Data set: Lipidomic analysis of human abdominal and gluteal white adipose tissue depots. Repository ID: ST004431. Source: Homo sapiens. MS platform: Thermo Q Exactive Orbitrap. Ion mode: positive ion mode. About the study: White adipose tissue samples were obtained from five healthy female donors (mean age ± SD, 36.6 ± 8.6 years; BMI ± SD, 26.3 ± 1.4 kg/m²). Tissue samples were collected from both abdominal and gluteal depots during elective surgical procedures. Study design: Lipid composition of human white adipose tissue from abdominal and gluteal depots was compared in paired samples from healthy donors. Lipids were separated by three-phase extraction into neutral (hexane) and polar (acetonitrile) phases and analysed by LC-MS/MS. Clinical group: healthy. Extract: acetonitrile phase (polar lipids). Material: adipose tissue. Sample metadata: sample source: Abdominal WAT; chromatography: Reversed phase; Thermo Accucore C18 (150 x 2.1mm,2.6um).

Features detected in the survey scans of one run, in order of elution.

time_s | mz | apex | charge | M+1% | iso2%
763 | 895.5777 | 1.5e5 | - | - | -
763 | 868.5581 | 1.4e5 | - | - | -
763 | 772.5869 | 1.1e5 | - | - | -
763 | 1014.5623 | 1.1e5 | - | - | -
763 | 619.4920 | 1.0e5 | - | - | -
763 | 280.2357 | 5.9e4 | - | - | -
765 | 778.5760 | 3.4e5 | 1 | 45 | -
765 | 684.5788 | 1.4e5 | - | - | -
765 | 359.2055 | 7.5e4 | - | - | -
765 | 252.9977 | 6.8e4 | - | - | -
765 | 657.5875 | 6.7e4 | - | - | -
765 | 271.1904 | 6.4e4 | - | - | -
765 | 837.6217 | 6.1e4 | - | - | -
768 | 798.5398 | 3.2e5 | - | - | -
768 | 788.6777 | 1.9e5 | - | - | -
768 | 551.5043 | 7.5e4 | - | - | -
768 | 294.2411 | 6.8e4 | - | - | -
768 | 483.3427 | 6.7e4 | - | - | -
768 | 283.2271 | 6.3e4 | - | - | -
771 | 689.5345 | 1.3e5 | 1 | 66 | -
771 | 257.1904 | 7.6e4 | - | - | -
771 | 306.2433 | 6.5e4 | - | - | -
773 | 922.2926 | 4.1e5 | 1 | 89 | 81
773 | 785.5879 | 3.8e5 | - | - | -
773 | 798.6370 | 2.8e5 | 1 | 51 | -
773 | 270.2149 | 7.8e4 | - | - | -
773 | 822.6374 | 7.7e4 | - | - | -
776 | 609.5947 | 1.8e5 | - | - | -
776 | 553.3916 | 8.2e4 | - | - | -
776 | 628.4993 | 6.6e4 | - | - | -
776 | 296.2309 | 6.0e4 | - | - | -
779 | 717.5651 | 2.8e5 | - | - | -
779 | 858.5228 | 1.7e5 | - | - | -
779 | 875.6247 | 9.9e4 | - | - | -
779 | 712.6103 | 9.2e4 | - | - | -
779 | 849.6089 | 8.0e4 | - | - | -
781 | 918.6972 | 2.7e5 | - | - | -
784 | 714.5900 | 1.9e5 | - | - | -
784 | 619.4927 | 1.1e5 | - | - | -
784 | 363.2287 | 6.6e4 | - | - | -
787 | 475.4160 | 3.5e5 | 1 | 36 | -
787 | 365.1062 | 3.0e5 | - | - | -
787 | 419.3530 | 1.6e5 | - | - | -
787 | 614.5371 | 1.4e5 | - | - | -
787 | 526.3625 | 8.2e4 | - | - | -
789 | 776.6182 | 2.8e5 | 1 | 50 | -
789 | 531.4785 | 1.2e5 | - | - | -
789 | 426.8427 | 8.8e4 | - | - | -
789 | 360.1514 | 5.7e4 | - | - | -
789 | 328.2571 | 5.6e4 | - | - | -
792 | 831.6975 | 1.2e5 | - | - | -
792 | 492.8858 | 6.5e4 | - | - | -
792 | 838.8404 | 6.0e4 | - | - | -
795 | 825.6895 | 8.2e4 | - | - | -
800 | 408.9202 | 6.7e4 | - | - | -
803 | 986.7235 | 2.1e5 | - | - | -
803 | 846.6241 | 1.9e5 | 1 | 53 | -
803 | 372.0670 | 6.5e4 | - | - | -
803 | 340.9321 | 6.4e4 | - | - | -
803 | 593.9458 | 5.6e4 | - | - | -
806 | 513.4205 | 7.5e4 | - | - | -
809 | 802.6340 | 2.4e5 | 1 | 54 | -
809 | 494.8311 | 7.3e4 | - | - | -
811 | 603.5236 | 4.5e5 | 1 | 35 | -
811 | 596.6106 | 2.7e5 | - | - | -
811 | 818.1905 | 1.6e5 | 1 | 69 | 61
811 | 698.5944 | 1.6e5 | 1 | 47 | -
811 | 756.6366 | 1.3e5 | - | - | -
811 | 358.8547 | 1.0e5 | - | - | -
811 | 816.5704 | 8.8e4 | - | - | -
811 | 867.7858 | 5.4e4 | - | - | -
814 | 638.5737 | 3.8e5 | 1 | 45 | -
814 | 643.5292 | 3.6e5 | - | - | -
814 | 300.2176 | 7.0e4 | - | - | -
817 | 1108.7749 | 2.3e5 | 1 | 72 | -
817 | 341.2328 | 8.0e4 | - | - | -
817 | 363.3112 | 6.8e4 | - | - | -
817 | 464.8957 | 5.9e4 | - | - | -
819 | 780.5921 | 2.9e5 | - | - | -
819 | 577.5200 | 1.4e5 | - | - | -
819 | 339.2897 | 1.4e5 | - | - | -
819 | 521.9933 | 9.3e4 | - | - | -
819 | 805.6818 | 7.1e4 | - | - | -
822 | 821.6527 | 2.4e5 | 1 | 45 | -
822 | 795.6390 | 1.8e5 | - | - | -
822 | 842.5278 | 1.6e5 | - | - | -
822 | 824.6559 | 7.7e4 | - | - | -
822 | 717.5652 | 6.5e4 | - | - | -
825 | 299.0625 | 1.3e5 | - | - | -
825 | 326.2334 | 6.3e4 | - | - | -
828 | 591.4977 | 3.3e5 | 1 | 34 | -
828 | 654.5689 | 2.3e5 | 1 | 41 | -
828 | 659.5228 | 1.1e5 | - | - | -
828 | 360.1510 | 6.6e4 | - | - | -
830 | 774.6364 | 4.2e5 | 1 | 65 | -
830 | 633.5086 | 2.8e5 | 1 | 39 | -
830 | 659.4837 | 7.4e4 | - | - | -
830 | 683.6035 | 6.2e4 | - | - | -
833 | 996.3122 | 2.5e5 | - | - | -
833 | 998.3114 | 2.2e5 | - | - | -
833 | 317.8862 | 8.1e4 | - | - | -
833 | 408.9199 | 6.5e4 | - | - | -
833 | 306.2433 | 6.2e4 | - | - | -
836 | 748.6228 | 2.1e5 | 1 | 51 | -
836 | 756.5924 | 1.4e5 | 1 | 60 | -
836 | 514.8773 | 6.9e4 | - | - | -
836 | 365.2784 | 6.1e4 | - | - | -
838 | 481.4744 | 2.7e5 | - | - | -
838 | 903.6563 | 1.4e5 | - | - | -
838 | 610.5424 | 5.6e4 | - | - | -
841 | 646.6155 | 1.8e5 | - | - | -
841 | 301.9010 | 5.7e4 | - | - | -
841 | 255.1962 | 5.1e4 | - | - | -
844 | 726.6256 | 1.1e5 | - | - | -
844 | 773.5486 | 6.9e4 | - | - | -
844 | 497.4257 | 6.3e4 | - | - | -
846 | 970.7289 | 2.8e5 | 1 | 70 | -
846 | 797.6275 | 1.4e5 | - | - | -
849 | 816.6492 | 2.4e5 | 1 | 51 | -
849 | 792.6733 | 9.2e4 | - | - | -
849 | 439.8730 | 6.2e4 | - | - | -
852 | 363.9306 | 5.2e4 | - | - | -
854 | 374.0639 | 5.9e4 | - | - | -
857 | 827.7023 | 3.3e5 | 1 | 55 | -
857 | 766.6569 | 1.3e5 | - | - | -
857 | 484.3165 | 6.3e4 | - | - | -
857 | 615.4883 | 5.9e4 | - | - | -
857 | 475.3111 | 5.4e4 | - | - | -
860 | 740.6412 | 1.4e5 | - | - | -
860 | 774.6017 | 1.1e5 | - | - | -
860 | 371.1021 | 5.3e4 | - | - | -
863 | 701.4111 | 2.3e5 | 1 | 39 | -
863 | 946.7273 | 2.0e5 | - | - | -
863 | 681.4212 | 1.4e5 | 1 | 53 | -
863 | 787.7463 | 1.3e5 | - | - | -
863 | 680.5840 | 1.2e5 | - | - | -
863 | 894.6305 | 1.0e5 | - | - | -
863 | 791.6347 | 7.1e4 | - | - | -
863 | 1013.6134 | 7.0e4 | - | - | -
863 | 371.3277 | 6.9e4 | - | - | -
863 | 787.7312 | 6.7e4 | - | - | -
863 | 906.7773 | 6.1e4 | - | - | -
863 | 328.2572 | 5.8e4 | - | - | -
863 | 682.3652 | 5.6e4 | - | - | -
865 | 877.6396 | 3.6e5 | 1 | 47 | -
865 | 945.6265 | 1.5e5 | - | - | -
865 | 483.9824 | 1.1e5 | - | - | -
865 | 837.6747 | 8.7e4 | - | - | -
865 | 365.2783 | 5.8e4 | - | - | -
868 | 620.5996 | 1.6e5 | - | - | -
868 | 483.3428 | 6.9e4 | - | - | -
868 | 376.2705 | 6.6e4 | - | - | -
868 | 280.2357 | 5.8e4 | - | - | -
868 | 592.5428 | 5.1e4 | - | - | -
871 | 616.3860 | 7.1e4 | - | - | -
871 | 373.2957 | 6.5e4 | - | - | -
871 | 326.2332 | 6.2e4 | - | - | -
871 | 571.9326 | 5.4e4 | - | - | -
871 | 325.2012 | 5.0e4 | - | - | -
874 | 372.0667 | 6.3e4 | - | - | -
874 | 623.3056 | 5.3e4 | - | - | -
874 | 281.2118 | 5.1e4 | - | - | -
874 | 319.2253 | 5.1e4 | - | - | -
876 | 765.5579 | 4.6e5 | 1 | 46 | -
876 | 260.9930 | 2.7e5 | - | - | -
876 | 784.6677 | 1.7e5 | - | - | -
876 | 806.6504 | 1.3e5 | - | - | -
876 | 446.3488 | 6.4e4 | - | - | -
879 | 572.8488 | 7.8e4 | - | - | -
879 | 306.8524 | 5.6e4 | - | - | -
879 | 285.2987 | 5.0e4 | - | - | -
882 | 272.9451 | 1.2e5 | - | - | -
884 | 610.5422 | 5.8e4 | - | - | -
884 | 267.1594 | 5.2e4 | - | - | -
887 | 453.1671 | 4.6e4 | - | - | -
890 | 777.8149 | 6.2e4 | - | - | -
890 | 340.3944 | 5.5e4 | - | - | -
893 | 401.2188 | 5.1e4 | - | - | -
895 | 497.4256 | 5.5e4 | - | - | -
898 | 615.4871 | 6.4e4 | - | - | -
898 | 271.1900 | 5.5e4 | - | - | -
900 | 593.9454 | 6.5e4 | - | - | -
900 | 616.0516 | 5.5e4 | - | - | -
900 | 694.8340 | 5.2e4 | - | - | -
903 | 758.6074 | 1.1e5 | - | - | -
903 | 724.9681 | 9.5e4 | - | - | -
903 | 280.2357 | 5.7e4 | - | - | -
903 | 615.9587 | 5.5e4 | - | - | -
903 | 400.1825 | 5.2e4 | - | - | -
903 | 375.3225 | 4.8e4 | - | - | -
906 | 638.6575 | 4.7e5 | 1 | 41 | -
906 | 631.5551 | 1.2e5 | - | - | -
906 | 640.5888 | 8.3e4 | - | - | -
909 | 823.6683 | 4.7e5 | 1 | 53 | -
909 | 661.5395 | 1.3e5 | - | - | -
909 | 891.6557 | 9.1e4 | - | - | -
909 | 457.2746 | 5.5e4 | - | - | -
909 | 295.2127 | 5.4e4 | - | - | -
914 | 665.5521 | 1.5e5 | - | - | -
914 | 614.5739 | 1.1e5 | - | - | -
